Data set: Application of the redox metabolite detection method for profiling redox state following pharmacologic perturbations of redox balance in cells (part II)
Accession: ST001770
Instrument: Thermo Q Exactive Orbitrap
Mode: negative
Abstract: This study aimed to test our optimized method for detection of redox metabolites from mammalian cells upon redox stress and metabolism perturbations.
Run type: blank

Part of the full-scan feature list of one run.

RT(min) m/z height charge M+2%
1.80 164.047 2.4e4 - -
1.80 241.181 2.4e4 - -
1.80 240.144 2.3e4 - -
1.80 241.073 2.2e4 - -
1.80 213.143 2.2e4 - -
1.80 213.078 2.0e4 - -
1.80 315.075 2.0e4 - -
1.80 287.106 2.0e4 - -
1.80 374.045 1.9e4 - -
1.80 373.046 1.8e4 - -
1.80 282.911 1.8e4 - -
1.80 312.902 1.7e4 - -
1.80 233.104 1.6e4 - -
1.83 271.228 3.7e4 - -
1.83 159.067 3.1e4 - -
1.83 243.197 2.8e4 - -
1.83 178.062 2.8e4 - -
1.83 285.207 2.3e4 - -
1.83 164.036 2.1e4 - -
1.83 245.104 2.0e4 - -
1.83 226.109 2.0e4 - -
1.83 224.028 2.0e4 - -
1.83 80.012 1.8e4 - -
1.83 243.160 1.7e4 - -
1.83 273.076 1.6e4 - -
1.83 287.223 1.6e4 - -
1.83 283.192 1.5e4 - -
1.83 271.155 1.4e4 - -
1.85 242.104 2.1e4 - -
1.85 291.160 1.7e4 - -
1.85 229.145 1.5e4 - -
1.87 299.027 3.1e4 - -
1.87 155.072 3.0e4 - -
1.87 205.073 3.0e4 - -
1.87 227.166 2.9e4 - -
1.87 166.062 2.8e4 - -
1.87 260.929 2.7e4 - -
1.87 262.145 2.5e4 - -
1.87 273.917 2.2e4 - -
1.87 255.160 2.0e4 - -
1.87 350.871 2.0e4 - -
1.87 483.948 1.9e4 - -
1.87 256.121 1.9e4 - -
1.87 271.119 1.9e4 - -
1.87 239.165 1.8e4 - -
1.87 243.124 1.8e4 - -
1.87 293.195 1.6e4 - -
1.87 466.988 1.5e4 - -
1.87 258.099 1.5e4 - -
1.87 226.073 1.5e4 - -
1.87 337.206 1.4e4 - -
1.89 235.182 2.0e4 - -
1.91 125.036 3.7e4 - -
1.91 142.051 3.2e4 - -
1.91 313.239 3.1e4 - -
1.91 284.868 2.8e4 - -
1.91 181.062 2.7e4 - -
1.91 315.254 2.6e4 - -
1.91 215.129 2.6e4 - -
1.91 269.916 2.5e4 - -
1.91 250.152 2.3e4 - -
1.91 239.067 2.2e4 - -
1.91 270.252 2.2e4 - -
1.91 297.280 2.1e4 - -
1.91 232.084 2.1e4 - -
1.91 231.089 2.0e4 - -
1.91 228.089 2.0e4 - -
1.91 251.032 2.0e4 - -
1.91 229.181 1.9e4 - -
1.91 306.877 1.9e4 - -
1.91 337.050 1.6e4 - -
1.91 325.156 1.5e4 - -
1.94 213.150 3.5e4 - -
1.94 183.139 3.2e4 - -
1.94 207.103 2.4e4 - -
1.94 229.109 2.3e4 - -
1.94 327.191 2.2e4 - -
1.94 298.247 2.2e4 - -
1.94 275.014 2.0e4 - -
1.94 395.151 1.9e4 - -
1.94 329.233 1.9e4 - -
1.94 299.260 1.8e4 - -
1.94 255.124 1.8e4 - -
1.94 428.310 1.8e4 - -
1.94 262.153 1.7e4 - -
1.94 306.986 1.6e4 - -
1.96 224.166 1.5e4 - -
1.98 175.063 3.7e4 - -
1.98 283.256 3.4e4 - -
1.98 215.165 3.3e4 - -
1.98 150.002 3.0e4 - -
1.98 154.943 2.9e4 - -
1.98 132.057 2.8e4 - -
1.98 398.022 2.4e4 - -
1.98 315.894 2.2e4 - -
1.98 138.938 2.1e4 - -
1.98 243.088 1.8e4 - -
1.98 282.911 1.8e4 - -
1.98 398.863 1.8e4 - -
1.98 431.031 1.8e4 - -
